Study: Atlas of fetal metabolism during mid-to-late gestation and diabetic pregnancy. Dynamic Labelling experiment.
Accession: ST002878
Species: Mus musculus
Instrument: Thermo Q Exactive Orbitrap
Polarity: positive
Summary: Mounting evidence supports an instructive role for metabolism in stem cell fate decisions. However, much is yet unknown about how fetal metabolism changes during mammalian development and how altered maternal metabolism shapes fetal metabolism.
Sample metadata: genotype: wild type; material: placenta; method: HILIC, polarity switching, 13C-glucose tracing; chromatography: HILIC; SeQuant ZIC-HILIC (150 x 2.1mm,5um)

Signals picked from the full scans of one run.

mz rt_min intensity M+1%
193.133 23.05 7.7e4 12
166.086 23.05 7.4e4 -
91.055 23.05 7.4e4 -
170.117 23.05 6.3e4 -
258.242 23.05 5.7e4 -
203.107 23.05 5.6e4 -
175.148 23.05 5.6e4 -
177.127 23.05 5.3e4 -
197.128 23.05 5.3e4 -
214.180 23.05 5.0e4 -
200.164 23.05 5.0e4 -
340.320 23.05 4.8e4 -
259.169 23.05 4.8e4 -
119.086 23.05 4.7e4 -
153.091 23.05 4.7e4 -
137.096 23.05 4.6e4 -
199.144 23.05 4.3e4 -
233.190 23.05 4.2e4 -
163.075 23.05 4.2e4 -
298.273 23.05 4.0e4 -
135.080 23.05 3.6e4 -
217.158 23.05 3.5e4 -
107.071 23.05 3.5e4 -
250.178 23.05 3.5e4 -
342.336 23.05 3.3e4 -
195.138 23.05 3.2e4 -
256.227 23.05 3.2e4 -
177.054 23.05 3.2e4 -
125.096 23.05 2.9e4 -
297.159 23.05 2.9e4 -
243.149 23.05 2.8e4 -
197.154 23.05 2.7e4 -
107.086 23.05 2.6e4 -
190.050 23.05 2.4e4 -
147.080 23.05 2.3e4 -
133.101 23.05 2.2e4 -
188.128 23.05 2.2e4 -
248.200 23.05 2.2e4 -
221.117 23.05 2.1e4 -
135.117 23.05 2.1e4 -
327.007 23.05 2.1e4 -
308.185 23.05 2.0e4 -
254.175 23.05 2.0e4 -
195.174 23.05 2.0e4 -
329.004 23.05 1.9e4 -
111.081 23.05 1.9e4 -
261.159 23.05 1.9e4 -
127.112 23.05 1.9e4 -
236.164 23.05 1.9e4 -
186.149 23.05 1.8e4 -
183.138 23.05 1.8e4 -
152.107 23.05 1.8e4 -
242.211 23.05 1.8e4 -
235.180 23.05 1.7e4 -
139.112 23.05 1.7e4 -
304.899 23.05 1.7e4 -
277.180 23.05 1.7e4 -
255.231 23.05 1.7e4 -
121.101 23.05 1.6e4 -
249.185 23.05 1.6e4 -
227.200 23.05 1.6e4 -
342.216 23.05 1.6e4 -
147.117 23.05 1.5e4 -
244.133 23.05 1.5e4 -
213.160 23.05 1.5e4 -
229.180 23.05 1.5e4 -
209.154 23.05 1.5e4 -
89.060 23.05 1.4e4 -
310.201 23.05 1.4e4 -
278.903 23.05 1.3e4 -
230.247 23.05 1.3e4 -
167.107 23.05 1.3e4 -
137.132 23.05 1.2e4 -
169.122 23.05 1.2e4 -
151.112 23.05 1.1e4 -
382.876 23.05 1.1e4 -
153.127 23.05 1.0e4 -
181.122 23.05 1.0e4 -
138.091 23.05 1.0e4 -
223.169 23.05 9.6e3 -
181.159 23.05 9.6e3 -
83.086 23.05 9.6e3 -
198.149 23.05 9.5e3 -
165.127 23.05 9.3e3 -
235.169 23.05 9.1e3 -
313.983 23.05 9.0e3 -
167.143 23.05 8.9e3 -
93.070 23.05 8.5e3 -
322.909 23.05 8.0e3 -
200.128 23.05 7.4e3 -
282.279 23.10 1.2e5 20
313.143 23.10 1.2e5 19
237.196 23.10 1.0e5 13
158.154 23.10 9.2e4 -
247.180 23.10 9.1e4 -
238.180 23.10 8.2e4 -
228.232 23.10 6.6e4 -
196.170 23.10 6.5e4 -
117.070 23.10 6.4e4 -
200.201 23.10 5.7e4 -
310.310 23.10 5.6e4 -
254.247 23.10 5.0e4 -
168.138 23.10 4.1e4 -
336.325 23.10 3.7e4 -
198.185 23.10 3.4e4 -
154.122 23.10 3.3e4 -
209.165 23.10 3.2e4 -
142.123 23.10 3.2e4 -
224.200 23.10 3.1e4 -
186.185 23.10 3.1e4 -
125.071 23.10 3.0e4 -
194.154 23.10 2.8e4 -
222.185 23.10 2.7e4 -
226.180 23.10 2.7e4 -
123.117 23.10 2.7e4 -
278.247 23.10 2.4e4 -
156.138 23.10 2.3e4 -
180.102 23.10 2.3e4 -
144.138 23.10 2.3e4 -
225.196 23.10 2.1e4 -
208.169 23.10 1.9e4 -
275.175 23.10 1.8e4 -
182.117 23.10 1.8e4 -
269.185 23.10 1.7e4 -
142.159 23.10 1.7e4 -
184.169 23.10 1.5e4 -
81.070 23.10 1.5e4 -
98.060 23.10 1.5e4 -
209.060 23.10 1.4e4 -
140.107 23.10 1.3e4 -
170.154 23.10 1.3e4 -
165.102 23.10 1.1e4 -
225.184 23.10 1.0e4 -
155.118 23.10 1.0e4 -
176.107 23.10 1.0e4 -
105.070 23.10 9.8e3 -
257.222 23.10 9.5e3 -
196.133 23.10 9.1e3 -
126.055 23.10 8.4e3 -
95.086 23.16 9.2e4 -
210.185 23.16 7.5e4 -
122.096 23.16 7.1e4 -
194.118 23.16 6.0e4 -
172.169 23.16 5.7e4 -
249.196 23.16 3.8e4 -
280.169 23.16 2.9e4 -
284.294 23.16 2.8e4 -
220.169 23.16 2.7e4 -
166.123 23.16 2.1e4 -
227.211 23.16 2.0e4 -
169.133 23.16 1.8e4 -
113.109 23.16 1.8e4 -
113.071 23.16 1.8e4 -
396.915 23.16 1.6e4 -
151.086 23.16 1.4e4 -
191.179 23.16 9.8e3 -
165.139 23.16 6.3e3 -
295.070 23.21 1.0e5 18
105.954 23.21 7.3e3 -
137.071 23.21 6.5e3 -
143.039 23.26 1.0e5 -
125.107 23.26 6.4e4 -
181.170 23.26 3.1e4 -
195.185 23.26 1.7e4 -
112.076 23.26 1.2e4 -
335.944 23.26 5.8e3 -
150.091 23.26 5.0e3 -
113.090 23.26 4.9e3 -
246.242 23.32 9.8e4 15
274.273 23.32 5.6e4 -
121.966 23.32 2.7e4 -
369.383 23.32 2.0e4 23
341.352 23.32 1.8e4 -
198.091 23.32 1.4e4 -
685.434 23.32 1.4e4 44
123.964 23.32 1.3e4 -
205.133 23.32 1.2e4 -
158.096 23.32 1.2e4 -
73.716 23.32 1.1e4 -
144.081 23.32 9.0e3 -
766.515 23.32 8.5e3 -
662.499 23.32 8.2e3 61
833.557 23.32 6.7e3 -
97.076 23.32 5.6e3 -
438.884 23.32 4.4e3 -
141.066 23.32 3.7e3 -
218.211 23.37 5.2e4 -
313.321 23.37 2.3e4 -
103.956 23.37 1.5e4 -
391.960 23.37 1.4e4 -
285.289 23.37 1.0e4 -
708.509 23.37 8.4e3 -
136.087 23.37 6.3e3 -
89.071 23.37 4.5e3 -
202.107 23.37 3.8e3 -
244.190 23.37 3.5e3 -
145.076 23.43 1.7e4 -
212.081 23.43 9.9e3 -
138.066 23.43 8.0e3 -
88.076 23.48 1.1e5 -
